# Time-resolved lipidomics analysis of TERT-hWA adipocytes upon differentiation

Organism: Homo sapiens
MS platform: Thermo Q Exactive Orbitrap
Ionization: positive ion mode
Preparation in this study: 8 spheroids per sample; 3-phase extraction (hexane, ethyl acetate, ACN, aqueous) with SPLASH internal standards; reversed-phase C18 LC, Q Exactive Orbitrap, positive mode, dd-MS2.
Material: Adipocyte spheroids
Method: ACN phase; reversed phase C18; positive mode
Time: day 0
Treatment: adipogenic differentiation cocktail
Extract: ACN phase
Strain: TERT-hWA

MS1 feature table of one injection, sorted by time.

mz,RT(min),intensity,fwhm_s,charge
583.8803,0.18,1.6e4,27,-
302.8914,0.23,1.4e4,13,-
346.0098,0.23,1.2e4,29,-
452.3578,0.32,1.1e4,27,-
298.2453,0.36,1.1e4,29,-
457.8598,0.54,1.3e4,24,-
447.3474,0.54,1.0e4,22,-
786.7634,0.58,1.2e4,29,-
411.1726,0.63,1.5e4,24,-
453.3440,0.81,1.6e5,13,-
314.1814,0.81,1.5e5,11,-
470.1443,0.81,1.5e5,13,-
307.1519,0.85,1.7e5,11,-
287.1470,0.85,1.6e5,13,-
267.1206,0.85,1.6e5,19,-
386.2389,0.85,1.5e5,13,-
271.1153,0.85,1.4e5,16,-
297.1677,0.85,1.4e5,21,-
258.1105,0.85,1.2e5,13,-
268.1757,0.85,1.2e5,16,-
328.2333,0.85,1.2e5,11,-
317.1938,0.85,1.2e5,16,-
263.1257,0.85,1.1e5,11,-
311.1467,0.85,9.5e4,24,-
285.1310,0.85,8.8e4,16,-
313.1623,0.85,8.7e4,21,-
347.1850,0.85,8.5e4,11,-
292.2120,0.90,1.7e5,16,-
286.9586,0.90,1.5e5,16,-
322.2378,0.90,1.4e5,8,-
293.1960,0.90,1.3e5,8,-
317.1149,0.90,1.2e5,27,-
327.1782,0.90,1.1e5,19,-
335.1832,0.90,9.7e4,11,-
323.1823,0.90,9.7e4,11,-
286.2015,0.90,8.5e4,32,-
288.1807,0.90,7.9e4,24,-
288.2173,0.90,7.8e4,40,-
260.1860,0.90,7.8e4,19,-
305.1726,0.90,7.8e4,24,-
290.2328,0.90,7.7e4,19,-
261.1461,0.90,6.8e4,11,-
258.1703,0.90,6.4e4,24,-
425.2156,0.90,5.3e4,14,-
260.1495,0.90,5.1e4,21,-
281.1730,0.94,1.7e5,19,-
251.1625,0.94,1.5e5,21,-
277.0844,0.94,1.5e5,11,-
263.1624,0.94,1.2e5,16,-
309.1466,0.94,1.2e5,14,-
284.1860,0.94,1.2e5,14,-
257.1728,0.94,1.1e5,13,-
351.2146,0.94,9.5e4,13,-
295.1885,0.94,8.9e4,22,-
319.1882,0.94,8.0e4,16,-
321.1675,0.94,7.1e4,14,-
349.1989,0.94,5.7e4,19,-
270.2066,0.99,1.1e5,13,-
275.1621,0.99,9.3e4,13,-
265.1790,0.99,8.0e4,30,-
287.1633,0.99,7.5e4,13,-
320.1890,0.99,6.2e4,22,-
319.2257,0.99,5.2e4,46,-
359.2190,0.99,4.8e4,16,-
253.1801,1.03,1.5e5,22,-
286.2379,1.03,1.4e5,38,-
272.2223,1.03,1.4e5,32,-
309.2046,1.03,9.3e4,40,-
281.2111,1.03,8.0e4,24,-
321.2045,1.03,7.9e4,24,-
289.1790,1.03,7.5e4,32,-
573.4092,1.03,7.3e4,11,-
345.2035,1.03,7.3e4,14,-
256.1909,1.03,6.9e4,24,-
328.2119,1.03,5.7e4,11,-
294.2277,1.08,1.5e5,16,-
277.1421,1.08,1.4e5,19,-
255.1957,1.08,1.3e5,24,-
322.2586,1.08,1.2e5,11,-
393.2860,1.08,1.0e5,8,-
377.2092,1.08,9.0e4,16,-
316.2484,1.08,8.8e4,32,-
328.2483,1.08,8.5e4,32,-
335.2204,1.08,6.9e4,32,-
302.2327,1.08,6.5e4,24,-
344.2432,1.08,6.0e4,30,-
315.1569,1.08,5.9e4,11,-
332.2433,1.08,5.8e4,30,-
284.2222,1.08,5.8e4,30,-
297.2053,1.08,5.7e4,24,-
386.2539,1.08,4.6e4,30,-
336.2532,1.08,4.1e4,35,-
294.2641,1.12,1.6e5,11,-
502.2809,1.12,1.3e5,11,-
397.2014,1.12,7.1e4,11,-
285.2056,1.12,5.6e4,21,-
330.2277,1.12,5.3e4,24,-
310.2375,1.12,4.7e4,48,-
456.7117,1.17,7.6e4,16,-
283.1904,1.17,7.2e4,32,-
322.2228,1.17,5.8e4,24,-
454.7140,1.17,4.7e4,14,-
271.2270,1.17,4.7e4,75,-
279.1955,1.21,1.6e5,19,-
298.2378,1.21,1.3e5,30,-
314.2325,1.21,1.3e5,30,-
364.2332,1.21,1.1e5,8,-
338.7966,1.21,9.8e4,30,-
326.2691,1.21,8.9e4,19,-
334.2953,1.21,8.9e4,16,-
340.7934,1.21,8.7e4,32,-
342.2275,1.21,7.8e4,21,-
340.2486,1.21,6.8e4,35,-
263.2008,1.21,6.5e4,16,-
398.7524,1.21,5.7e4,24,-
303.1945,1.21,5.7e4,30,-
354.2641,1.21,5.4e4,40,-
396.7554,1.21,5.2e4,19,-
308.2220,1.21,5.2e4,38,-
514.6700,1.21,5.2e4,13,-
331.2488,1.21,4.9e4,13,-
338.2323,1.21,4.4e4,16,-
458.7087,1.21,4.4e4,14,-
400.2701,1.21,4.2e4,13,-
372.2383,1.21,4.1e4,22,-
386.2907,1.21,3.5e4,27,-
275.2006,1.21,3.1e4,35,-
303.2319,1.26,1.5e5,19,-
280.8380,1.26,1.2e5,62,-
282.8350,1.26,1.0e5,40,-
294.2408,1.26,1.0e5,13,-
270.2431,1.26,1.0e5,16,-
254.2481,1.26,7.0e4,19,-
329.2089,1.26,6.9e4,27,-
292.2262,1.26,5.1e4,30,-
295.2268,1.26,5.1e4,88,-
408.7812,1.26,4.9e4,40,-
370.2954,1.26,4.7e4,45,-
406.7842,1.26,4.6e4,45,-
350.8223,1.26,4.5e4,243,-
376.2698,1.26,3.3e4,32,-
315.2726,1.26,3.2e4,80,-
260.1860,1.26,3.1e4,35,-
285.1850,1.30,1.4e5,21,-
257.2113,1.30,6.9e4,19,-
358.2603,1.30,4.6e4,24,-
316.2270,1.30,4.5e4,13,-
317.3164,1.30,3.6e4,24,-
422.7695,1.30,3.6e4,123,-
349.0604,1.34,1.4e5,8,-
306.2641,1.34,1.2e5,8,-
330.2641,1.34,9.3e4,43,-
350.2691,1.34,8.3e4,27,-
370.2590,1.34,7.7e4,27,-
587.3669,1.34,7.5e4,13,-
305.2105,1.34,6.6e4,30,-
428.1991,1.34,5.5e4,16,-
305.2465,1.34,5.4e4,11,-
315.3007,1.34,3.5e4,14,-
466.7405,1.34,2.4e4,16,-
352.2849,1.39,1.7e5,21,-
325.1999,1.39,1.1e5,19,-
323.2211,1.39,1.0e5,13,-
368.2799,1.39,9.5e4,11,-
356.2431,1.39,8.6e4,30,-
565.3542,1.39,8.6e4,11,-
328.2849,1.39,7.6e4,35,-
283.2268,1.39,7.5e4,35,-
307.2265,1.39,6.3e4,27,-
343.1326,1.39,6.1e4,13,-
358.2954,1.39,6.1e4,54,-
337.2355,1.44,1.0e5,19,-
287.2006,1.44,9.5e4,27,-
376.3061,1.44,9.2e4,13,-
293.2100,1.44,9.0e4,38,-
348.2744,1.44,8.8e4,16,-
320.2433,1.44,8.6e4,11,-
289.2163,1.44,7.6e4,30,-
280.2485,1.44,7.2e4,8,-
346.2956,1.44,6.3e4,30,-
253.1624,1.44,5.8e4,8,-
398.2904,1.44,3.5e4,19,-
271.2057,1.44,2.8e4,22,-
388.2697,1.44,2.4e4,11,-
392.2879,1.44,2.1e4,13,-
316.2849,1.48,9.6e4,35,-
332.2588,1.48,6.8e4,13,-
364.8106,1.48,6.6e4,208,-
266.2118,1.48,6.2e4,13,-
309.1829,1.48,5.6e4,11,-
277.1800,1.52,1.5e5,11,-
384.2749,1.52,1.4e5,16,-
271.1154,1.52,8.1e4,13,-
291.1951,1.52,5.9e4,13,-
364.2847,1.52,5.4e4,14,-
366.3008,1.52,3.4e4,62,-
390.3217,1.52,2.8e4,19,-
339.2168,1.57,1.6e5,11,-
307.1884,1.57,1.2e5,16,-
382.2590,1.57,9.6e4,11,-
286.2745,1.57,7.2e4,29,-
337.2009,1.57,4.6e4,19,-
413.2319,1.57,4.1e4,11,-
278.2118,1.57,3.5e4,11,-
310.2743,1.61,1.5e5,8,-
342.3006,1.61,1.0e5,120,-
378.3217,1.61,7.7e4,13,-
255.1783,1.61,2.9e4,13,-
269.1368,1.61,2.0e4,21,-
251.2008,1.66,9.8e4,24,-
294.2424,1.66,8.8e4,13,-
425.1352,1.66,6.6e4,13,-
415.1063,1.66,6.4e4,13,-
346.8805,1.66,4.6e4,192,-
252.1812,1.66,3.8e4,184,-
280.0970,1.66,3.1e4,158,-
382.8376,1.66,3.0e4,96,-
488.7985,1.66,2.5e4,21,-
472.8276,1.66,2.0e4,29,-
372.2170,1.70,1.6e5,11,-
369.3474,1.70,1.4e5,11,-
288.2536,1.70,9.5e4,13,-
372.2749,1.70,9.3e4,13,-
294.8660,1.70,8.8e4,189,-
477.0968,1.70,5.5e4,11,-
412.3064,1.70,5.5e4,21,-
704.5157,1.70,4.4e4,11,-
261.2217,1.70,4.3e4,16,-
300.8224,1.70,3.2e4,56,-
420.8120,1.70,3.0e4,72,-
310.2230,1.70,2.5e4,56,-
277.1627,1.70,2.4e4,11,-
294.2642,1.75,1.2e5,13,-
322.2954,1.75,1.0e5,11,-
529.3831,1.75,9.7e4,11,-
343.2593,1.75,8.0e4,11,-
277.2378,1.75,6.7e4,13,-
300.1809,1.75,3.2e4,158,-
394.2957,1.75,2.6e4,37,-
416.2683,1.79,1.6e5,8,-
489.3586,1.79,1.4e5,11,-
576.4118,1.79,1.2e5,11,-
507.3699,1.79,1.1e5,11,2
620.4375,1.79,8.9e4,11,-
572.4378,1.79,7.4e4,11,-
616.4638,1.79,5.2e4,11,-
298.2746,1.79,4.8e4,29,-
278.2694,1.79,4.0e4,13,-
368.3164,1.79,3.7e4,48,-
334.2743,1.79,3.5e4,43,-
402.3221,1.79,2.7e4,56,-
278.8936,1.84,7.5e4,141,-
528.4115,1.84,7.4e4,16,-
344.2799,1.84,6.3e4,70,-
285.1312,1.84,3.9e4,16,-
542.3250,1.84,3.8e4,11,-
486.7980,1.84,2.5e4,29,-
368.2927,1.88,1.4e5,11,-
342.1679,1.88,1.4e5,8,-
288.9222,1.88,1.4e5,277,-
262.8882,1.88,1.2e5,221,-
265.1439,1.88,1.0e5,13,-
310.2016,1.88,1.0e5,8,-
400.1678,1.88,9.0e4,16,-
500.2778,1.88,8.8e4,11,-
352.2484,1.88,7.9e4,13,-
380.2796,1.88,7.1e4,13,-
366.2643,1.88,5.8e4,16,-
292.8637,1.88,5.7e4,480,-
362.8660,1.88,5.3e4,173,-
338.2323,1.88,5.1e4,19,-
746.5269,1.88,3.4e4,13,-
342.8288,1.88,2.1e4,19,-
488.3590,1.92,1.5e5,8,-
393.3093,1.92,1.4e5,8,-
392.2647,1.92,1.3e5,11,-
318.3007,1.92,1.1e5,11,-
864.6265,1.92,1.1e5,11,-
281.1731,1.92,1.1e5,11,-
484.3853,1.92,7.9e4,13,-
374.3269,1.92,6.6e4,27,-
348.8255,1.92,6.6e4,392,-
702.5004,1.92,6.2e4,8,-
276.2173,1.92,4.5e4,29,-
279.1796,1.92,2.2e4,13,-
320.2586,1.97,1.5e5,11,-
444.3320,1.97,1.2e5,11,-
658.4746,1.97,9.6e4,11,-
440.3590,1.97,9.0e4,13,-
322.2732,1.97,3.6e4,53,-
360.2382,1.97,2.1e4,16,-
682.8070,1.97,2.1e4,21,-
396.3326,2.01,1.3e5,13,-
614.4483,2.01,1.3e5,11,-
400.3065,2.01,8.2e4,14,-
386.2907,2.01,6.0e4,11,-
296.2587,2.01,2.7e4,27,-
476.3593,2.01,2.6e4,16,-
275.2373,2.06,1.4e5,11,-
338.3056,2.06,1.1e5,8,-
372.3112,2.06,6.0e4,29,-
580.4168,2.06,4.3e4,27,2
349.2353,2.06,2.8e4,16,-
400.3425,2.06,2.5e4,21,-
398.2907,2.10,1.3e5,11,-
394.2593,2.10,1.3e5,11,-
371.1631,2.10,1.1e5,19,-
766.5322,2.10,8.3e4,11,-
331.2261,2.10,7.2e4,16,-
335.2792,2.10,6.6e4,16,-
414.8683,2.10,4.5e4,218,-
468.3091,2.10,4.2e4,11,-
299.2008,2.10,4.1e4,27,-
429.1222,2.10,4.1e4,14,-
366.2277,2.10,3.5e4,19,-
507.1385,2.10,3.1e4,16,-
381.3409,2.10,2.8e4,22,-
386.3270,2.10,2.7e4,59,-
261.1100,2.10,1.9e4,21,-
722.5058,2.15,1.5e5,11,-
305.2689,2.15,1.3e5,16,-
439.1508,2.15,5.3e4,16,-
340.2848,2.15,5.1e4,27,-
317.2094,2.15,3.6e4,24,-
491.1128,2.15,3.5e4,14,-
370.3319,2.15,2.8e4,80,-
390.2855,2.19,1.5e5,16,-
401.2327,2.19,1.3e5,8,-
383.2220,2.19,1.1e5,8,-
367.2095,2.19,9.7e4,13,-
362.2541,2.19,8.2e4,19,-
514.3772,2.19,6.1e4,37,2
536.3908,2.19,4.8e4,32,2
432.7986,2.19,3.4e4,202,-
624.4429,2.19,3.2e4,19,-
406.7843,2.19,2.0e4,35,-
284.8701,2.24,1.2e5,285,-
411.0943,2.24,1.1e5,8,-
492.3645,2.24,5.7e4,37,2
466.3747,2.24,5.7e4,16,-
253.2162,2.24,5.6e4,24,-
391.1076,2.24,5.0e4,16,-
404.8202,2.24,3.7e4,195,-
384.2748,2.24,3.3e4,13,-
602.4295,2.24,3.2e4,19,-
283.8902,2.24,2.6e4,45,-
271.1697,2.24,2.5e4,24,-
338.2690,2.24,2.3e4,19,-
388.2698,2.24,2.2e4,24,-
258.2794,2.28,1.4e5,16,-
306.8520,2.28,1.2e5,282,-
261.2427,2.28,1.1e5,19,-
480.3537,2.28,7.0e4,298,-
291.2316,2.28,3.5e4,77,-
351.2507,2.28,2.8e4,27,-
296.8630,2.28,2.5e4,85,-
376.2847,2.33,1.5e5,16,-
529.3831,2.33,1.0e5,11,-
808.5423,2.33,9.3e4,11,-
314.3056,2.33,9.2e4,21,-
313.2160,2.33,6.1e4,16,-
470.3510,2.33,5.3e4,42,-
558.4030,2.33,4.1e4,35,-
482.8560,2.33,3.7e4,237,-
426.8017,2.33,2.1e4,67,-
350.2904,2.37,1.2e5,11,-
507.3698,2.37,1.1e5,11,-
420.2600,2.37,1.0e5,13,-
494.3249,2.37,1.0e5,21,1
356.9098,2.37,7.1e4,306,-
430.8411,2.37,5.2e4,301,-
355.2459,2.37,3.7e4,16,-
294.8786,2.37,3.4e4,133,-
366.8072,2.37,2.7e4,96,-
338.7967,2.37,2.6e4,77,-
324.2898,2.37,2.2e4,21,-
323.1902,2.37,2.0e4,21,-
485.3566,2.41,1.5e5,11,-
764.5164,2.41,1.1e5,11,-
544.3410,2.41,9.3e4,16,-
498.4009,2.41,5.4e4,11,-
394.2964,2.41,4.6e4,19,-
258.2431,2.41,4.3e4,21,-
448.3383,2.41,4.1e4,50,-
834.6155,2.41,2.2e4,34,-
463.3434,2.46,1.6e5,11,-
720.4901,2.46,9.9e4,11,-
334.2953,2.46,5.1e4,34,-
454.3746,2.46,4.8e4,13,-
446.8264,2.46,3.1e4,144,-
418.2955,2.50,1.0e5,13,-
584.4378,2.50,7.2e4,13,-
412.3064,2.50,5.6e4,11,-
358.3682,2.50,5.3e4,11,-
362.8534,2.50,5.2e4,240,-
470.8528,2.50,3.6e4,24,-
323.2212,2.50,3.4e4,35,-
273.2212,2.50,2.6e4,29,-
336.2385,2.50,2.5e4,56,-
820.6002,2.55,1.3e5,16,-
